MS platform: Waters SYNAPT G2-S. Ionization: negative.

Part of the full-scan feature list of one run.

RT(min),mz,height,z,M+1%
0.16,199.0790,1.5e3,-,-
0.16,267.9672,1.3e3,-,-
0.17,140.9351,1.3e3,-,-
0.21,134.0534,1.4e3,-,-
0.21,163.9794,1.4e3,-,-
0.24,386.8779,1.7e3,-,-
0.24,133.9511,1.6e3,-,-
0.24,96.0163,1.5e3,-,-
0.24,384.8631,1.5e3,-,-
0.24,163.0567,1.3e3,-,-
0.26,159.9759,2.3e3,-,-
0.26,216.9862,1.9e3,-,-
0.26,195.9730,1.7e3,-,-
0.26,213.0818,1.6e3,-,-
0.26,243.9705,1.3e3,-,-
0.26,268.9277,1.3e3,-,-
0.28,144.9497,1.8e3,-,-
0.28,134.9738,1.3e3,-,-
0.31,206.9766,4.8e4,-,-
0.31,178.9829,3.2e4,-,-
0.31,146.9448,1.9e4,-,-
0.31,162.9886,1.4e4,-,-
0.31,320.8841,1.3e4,-,-
0.31,194.9096,9.7e3,-,-
0.31,150.9217,8.4e3,-,-
0.31,340.8325,6.7e3,-,-
0.31,540.2830,5.2e3,-,-
0.31,240.9126,4.9e3,-,-
0.31,275.0117,4.9e3,-,-
0.31,276.8966,4.4e3,-,-
0.31,166.9156,4.0e3,-,-
0.31,208.9174,3.8e3,-,-
0.31,108.9957,3.8e3,-,-
0.31,180.9265,3.7e3,-,-
0.31,252.9049,3.6e3,-,-
0.31,541.2848,3.3e3,-,-
0.31,93.0007,2.9e3,-,-
0.31,324.8609,2.7e3,-,-
0.31,466.8035,2.5e3,-,-
0.31,396.8308,2.5e3,-,-
0.31,188.9380,2.0e3,-,-
0.33,501.2747,1.8e5,1,44
0.33,325.1820,1.0e5,1,20
0.33,339.1965,7.1e4,1,21
0.33,311.1670,6.0e4,1,22
0.33,174.9613,3.2e4,-,-
0.33,473.2700,2.2e4,1,33
0.33,429.1852,2.1e4,1,27
0.33,401.1561,1.9e4,-,-
0.33,297.1521,1.7e4,-,-
0.33,134.9944,1.2e4,-,-
0.33,176.9846,1.1e4,-,-
0.33,265.1490,1.1e4,-,-
0.33,150.9865,1.0e4,-,-
0.33,130.9728,1.0e4,-,-
0.33,369.2384,1.0e4,1,26
0.33,719.2421,1.0e4,-,-
0.33,399.2469,9.0e3,1,34
0.33,564.3247,8.9e3,1,38
0.33,655.3958,8.6e3,-,-
0.33,433.2009,8.1e3,-,-
0.33,391.2013,8.0e3,-,-
0.33,293.1786,8.0e3,-,-
0.33,419.2309,7.8e3,-,-
0.33,385.1845,7.6e3,-,-
0.33,915.5532,7.4e3,1,45
0.33,204.9704,7.2e3,-,-
0.33,174.9389,7.1e3,-,-
0.33,417.2342,6.3e3,-,-
0.33,413.2133,6.2e3,-,-
0.33,223.8014,6.0e3,-,-
0.33,417.1996,5.8e3,-,-
0.33,387.1958,5.8e3,-,-
0.33,547.2770,5.6e3,-,-
0.33,389.2051,5.5e3,-,-
0.33,281.2488,5.3e3,-,-
0.33,137.0308,5.2e3,-,-
0.33,164.9841,5.2e3,-,-
0.33,190.9823,5.1e3,-,-
0.33,705.4218,5.1e3,1,44
0.33,263.8784,5.0e3,-,-
0.33,351.2476,5.0e3,-,-
0.33,445.2281,4.9e3,-,-
0.33,304.9119,4.6e3,-,-
0.33,158.9668,4.5e3,-,-
0.33,221.8040,4.4e3,-,-
0.33,353.2095,4.3e3,-,-
0.33,304.8901,4.2e3,-,-
0.33,192.9959,4.0e3,-,-
0.33,123.9086,4.0e3,-,-
0.33,409.3028,3.9e3,-,-
0.33,234.9803,3.8e3,-,-
0.33,279.2333,3.6e3,-,-
0.33,175.9880,3.4e3,-,-
0.33,125.9065,3.4e3,-,-
0.33,575.1045,3.2e3,-,-
0.33,189.9359,3.2e3,-,-
0.33,183.0169,3.2e3,-,-
0.33,134.8720,3.1e3,-,-
0.33,225.7991,3.1e3,-,-
0.33,603.3163,3.1e3,-,-
0.33,227.1133,3.1e3,-,-
0.33,146.9937,3.0e3,-,-
0.33,471.1024,2.9e3,-,-
0.33,318.8915,2.8e3,-,-
0.33,355.1911,2.7e3,-,-
0.33,499.2586,2.7e3,-,-
0.33,132.8745,2.6e3,-,-
0.33,118.9998,2.5e3,-,-
0.33,214.9654,2.5e3,-,-
0.33,120.9955,2.5e3,-,-
0.33,194.9936,2.5e3,-,-
0.33,391.2382,2.4e3,-,-
0.33,675.4144,2.3e3,-,-
0.33,288.8962,2.2e3,-,-
0.33,269.2495,1.9e3,-,-
0.33,181.9817,1.9e3,-,-
0.33,319.8653,1.9e3,-,-
0.33,353.1947,1.8e3,-,-
0.33,398.8268,1.8e3,-,-
0.33,307.1932,1.8e3,-,-
0.36,189.0258,2.5e4,-,-
0.36,284.2675,1.4e4,-,-
0.36,489.2390,1.1e4,1,42
0.36,165.9847,1.0e4,-,-
0.36,165.0461,9.6e3,-,-
0.36,174.9881,7.6e3,-,-
0.36,188.0290,7.3e3,-,-
0.36,101.0124,7.2e3,-,-
0.36,203.0408,7.1e3,-,-
0.36,160.9600,6.8e3,-,-
0.36,105.0265,5.5e3,-,-
0.36,383.2165,4.9e3,-,-
0.36,148.9895,4.6e3,-,-
0.36,163.9136,4.4e3,-,-
0.36,165.9113,4.1e3,-,-
0.36,201.0992,4.1e3,-,-
0.36,75.0158,4.0e3,-,-
0.36,313.2732,3.5e3,-,-
0.36,294.9751,3.4e3,-,-
0.36,531.2822,3.1e3,-,-
0.36,204.9975,3.1e3,-,-
0.36,491.2521,3.0e3,-,-
0.36,267.1067,2.7e3,-,-
0.36,285.2434,2.6e3,-,-
0.36,421.2178,2.4e3,-,-
0.36,150.0080,2.4e3,-,-
0.36,521.2620,2.4e3,-,-
0.36,413.1911,2.3e3,-,-
0.36,1048.5196,2.0e3,1,96
0.36,172.9609,1.6e3,-,-
0.36,233.1575,1.3e3,-,-
0.38,159.0164,2.4e4,-,-
0.38,173.0316,1.2e4,-,-
0.38,234.9573,1.1e4,-,-
0.38,162.8448,8.7e3,-,-
0.38,135.0369,7.7e3,-,-
0.38,160.8480,7.7e3,-,-
0.38,264.9663,6.8e3,-,-
0.38,164.9105,6.3e3,-,-
0.38,158.0200,6.1e3,-,-
0.38,184.0471,5.5e3,-,-
0.38,188.9542,4.4e3,-,-
0.38,265.8761,3.3e3,-,-
0.38,212.0410,3.0e3,-,-
0.38,419.1568,2.9e3,-,-
0.38,391.1281,2.6e3,-,-
0.38,149.0149,2.5e3,-,-
0.38,517.2698,2.1e3,-,-
0.38,157.9373,1.7e3,-,-
0.40,204.9481,1.4e4,-,-
0.40,130.9502,1.3e4,-,-
0.40,320.8618,8.7e3,-,-
0.40,304.8677,6.2e3,-,-
0.40,260.8804,4.8e3,-,-
0.40,334.8765,4.5e3,-,-
0.40,203.9413,3.8e3,-,-
0.40,298.1554,3.4e3,-,-
0.40,288.8736,3.2e3,-,-
0.40,180.9048,3.1e3,-,-
0.40,332.8600,2.8e3,-,-
0.40,321.1712,2.0e3,-,-
0.40,202.9553,2.0e3,-,-
0.40,337.2016,1.8e3,-,-
0.40,395.2376,1.5e3,-,-
0.41,218.9267,6.5e3,-,-
0.41,198.0260,6.4e3,-,-
0.41,202.9325,6.0e3,-,-
0.41,232.9417,3.5e3,-,-
0.41,178.8892,3.4e3,-,-
0.41,141.9422,3.2e3,-,-
0.41,318.8465,3.1e3,-,-
0.41,348.8547,3.0e3,-,-
0.41,276.8747,3.0e3,-,-
0.41,214.0203,2.4e3,-,-
0.41,239.0511,2.2e3,-,-
0.41,213.9248,2.1e3,-,-
0.41,197.0296,2.1e3,-,-
0.41,73.0001,2.0e3,-,-
0.41,246.8656,1.8e3,-,-
